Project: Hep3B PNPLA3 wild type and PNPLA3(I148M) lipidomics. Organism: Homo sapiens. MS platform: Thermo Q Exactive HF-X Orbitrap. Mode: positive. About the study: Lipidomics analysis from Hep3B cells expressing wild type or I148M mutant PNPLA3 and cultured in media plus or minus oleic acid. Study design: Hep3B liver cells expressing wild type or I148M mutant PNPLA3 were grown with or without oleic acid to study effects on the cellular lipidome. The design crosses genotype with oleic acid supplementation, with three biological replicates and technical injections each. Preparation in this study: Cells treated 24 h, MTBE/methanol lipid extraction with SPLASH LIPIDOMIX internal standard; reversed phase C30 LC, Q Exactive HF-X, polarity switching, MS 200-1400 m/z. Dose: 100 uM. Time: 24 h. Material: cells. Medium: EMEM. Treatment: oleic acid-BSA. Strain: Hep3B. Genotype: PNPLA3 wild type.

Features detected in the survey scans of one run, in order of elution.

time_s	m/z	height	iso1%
631	651.5352	7.6e5	-
631	599.5030	7.1e5	-
632	1567.1166	7.6e6	99
632	1550.0876	3.0e6	86
632	265.2525	2.2e6	-
632	1519.0953	1.7e6	78
632	1581.1093	1.5e6	-
632	790.5370	1.4e6	-
632	247.2418	8.2e5	-
632	709.6908	6.9e5	-
632	1495.0902	6.0e5	-
633	603.5344	5.9e6	40
633	1572.0685	2.0e6	92
633	1531.0939	1.6e6	110
633	759.5483	1.2e6	-
633	1505.0796	1.0e6	85
633	836.5912	7.7e5	-
633	1527.0658	6.2e5	-
634	647.6454	7.0e5	-
634	1500.0966	2.6e6	96
634	873.5501	1.3e6	60
634	341.1235	9.5e5	-
635	741.5274	6.5e6	30
635	890.5751	4.6e6	44
635	613.5190	2.6e6	45
635	730.5769	6.0e5	-
636	703.5181	7.1e6	-
636	786.5278	6.1e6	49
636	1534.1201	8.0e5	-
637	703.4808	3.9e6	-
637	703.6897	3.4e6	-
637	1433.1068	1.4e6	95
637	1486.1370	9.4e5	-
637	747.6087	6.4e5	-
638	811.5302	3.3e6	-
638	703.2271	2.4e6	45
638	703.4393	2.1e6	-
638	686.5700	1.7e6	-
639	1428.1247	4.0e6	88
639	699.1423	3.7e6	-
639	710.0770	3.6e6	-
639	723.0490	2.0e6	53
639	703.7082	1.7e6	-
639	703.4206	1.6e6	-
639	1467.1015	1.4e6	114
639	793.5433	7.1e5	-
640	1077.3407	1.8e6	103
640	1066.3488	1.5e6	76
640	391.7772	9.8e5	-
640	1418.1346	9.8e5	-
641	742.5614	7.1e6	62
641	1445.1269	5.6e6	74
641	685.5674	4.3e6	-
641	563.5038	1.5e6	-
641	748.5110	1.5e6	-
641	1485.1359	1.2e6	-
642	536.5039	7.3e6	36
642	810.5292	6.4e6	-
642	376.3952	3.6e6	-
642	569.5420	3.4e6	-
642	702.6524	3.2e6	-
642	1459.1229	1.5e6	113
642	702.5072	1.2e6	-
642	667.6142	5.3e6	51
642	776.5823	3.5e6	45
642	661.5290	3.1e6	-
642	729.6621	2.7e6	-
642	836.5451	2.2e6	-
642	850.6044	1.3e6	-
642	1549.1258	1.1e6	-
642	1531.1185	9.2e5	-
642	438.3785	7.3e5	-
643	778.5353	3.4e6	-
643	844.5255	2.9e6	55
643	908.6180	2.2e6	-
643	558.4855	1.5e6	-
643	805.5556	1.3e6	-
643	1535.1490	1.2e6	-
643	665.6013	1.1e6	-
644	665.6559	6.0e6	62
644	745.6554	2.3e6	-
644	274.2737	1.8e6	-
644	1562.1137	1.4e6	105
644	801.5652	1.2e6	-
644	201.6385	1.0e6	-
644	806.9891	9.3e5	-
644	201.8943	6.9e5	-
645	1409.1044	4.4e6	89
645	799.9129	3.1e6	-
645	813.3086	2.9e6	-
645	1638.1492	2.5e6	87
645	709.5831	1.5e6	59
645	800.9052	1.4e6	-
645	718.6454	1.0e6	-
645	201.8896	7.7e5	-
646	814.3238	1.6e6	-
647	799.5299	1.2e6	-
648	760.6285	5.8e6	65
648	818.5908	2.1e6	72
648	201.6436	1.0e6	-
